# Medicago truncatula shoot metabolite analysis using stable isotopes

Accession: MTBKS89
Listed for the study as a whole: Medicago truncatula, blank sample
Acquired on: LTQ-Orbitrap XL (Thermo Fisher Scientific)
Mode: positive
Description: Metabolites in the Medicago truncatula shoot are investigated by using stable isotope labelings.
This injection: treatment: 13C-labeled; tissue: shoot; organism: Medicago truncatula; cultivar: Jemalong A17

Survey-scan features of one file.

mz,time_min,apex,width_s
495.314,24.58,1.1e6,9
494.310,24.58,1.0e6,9
493.307,24.58,8.5e5,9
496.317,24.58,7.6e5,9
526.219,24.97,8.6e5,9
527.222,24.97,7.4e5,9
525.332,25.08,6.7e5,9
497.301,25.11,1.1e6,9
498.305,25.11,1.0e6,9
496.298,25.11,8.6e5,9
585.336,25.18,1.0e6,9
584.332,25.18,9.1e5,9
586.339,25.18,8.3e5,9
568.309,25.18,7.5e5,9
475.268,25.29,1.4e6,13
476.271,25.29,1.4e6,13
474.265,25.29,1.2e6,13
477.275,25.29,1.0e6,13
473.261,25.33,1.0e6,13
472.258,25.33,7.6e5,11
1135.518,25.57,1.1e6,10
1267.561,25.57,7.7e5,10
653.258,25.57,7.1e5,10
1135.518,25.78,2.2e6,12
1152.545,25.78,1.6e6,7
831.280,25.81,1.8e6,11
830.277,25.81,1.7e6,11
832.283,25.81,1.6e6,11
829.273,25.81,1.5e6,11
828.270,25.85,1.1e6,11
827.267,25.85,7.8e5,14
1122.534,26.08,2.4e6,9
973.466,26.08,1.7e6,9
1105.508,26.08,1.6e6,9
841.423,26.08,1.0e6,9
572.231,26.08,1.0e6,9
695.365,26.08,9.6e5,9
416.231,26.15,5.9e6,11
417.234,26.15,5.8e6,11
415.228,26.15,4.7e6,8
360.168,26.15,4.6e6,8
361.172,26.15,4.3e6,8
434.261,26.15,3.6e6,8
433.258,26.15,3.5e6,8
359.165,26.15,3.5e6,8
418.238,26.15,3.4e6,8
414.224,26.15,3.0e6,8
432.254,26.15,2.7e6,8
362.175,26.15,2.6e6,8
358.162,26.15,2.3e6,8
435.264,26.15,2.2e6,8
431.251,26.15,1.9e6,8
413.221,26.15,1.7e6,11
342.158,26.15,1.4e6,8
461.289,26.15,1.4e6,8
438.213,26.15,1.3e6,8
357.158,26.15,1.3e6,8
439.216,26.15,1.3e6,8
343.161,26.15,1.3e6,8
462.292,26.15,1.3e6,8
437.210,26.15,1.1e6,8
341.154,26.15,1.0e6,8
460.286,26.15,1.0e6,8
430.248,26.15,1.0e6,8
463.296,26.15,8.4e5,8
440.220,26.15,7.8e5,8
412.218,26.15,7.8e5,8
436.207,26.15,7.6e5,8
344.165,26.15,7.5e5,8
340.151,26.15,7.2e5,8
459.282,26.15,6.8e5,8
1091.528,26.26,3.5e6,12
959.486,26.26,2.2e6,12
1108.556,26.26,1.7e6,14
813.428,26.26,7.1e5,12
565.242,26.26,7.1e5,14
990.492,26.38,2.1e6,9
973.465,26.38,1.4e6,9
695.365,26.38,1.0e6,9
841.423,26.38,8.7e5,9
959.486,26.53,3.8e6,12
519.333,26.53,2.5e6,28
976.513,26.53,1.2e6,12
473.327,26.53,9.1e5,28
827.444,26.53,7.5e5,12
163.133,26.61,1.1e6,12
507.294,27.09,3.4e6,11
508.298,27.09,3.1e6,11
506.291,27.09,2.8e6,11
505.288,27.09,1.9e6,11
509.301,27.09,1.9e6,11
490.268,27.09,6.8e5,11
504.285,27.12,1.2e6,11
512.250,27.12,1.1e6,11
513.253,27.12,9.9e5,11
511.247,27.12,9.3e5,11
503.281,27.12,7.9e5,11
510.243,27.12,6.7e5,11
1105.544,27.16,1.4e6,9
975.517,27.23,8.8e5,9
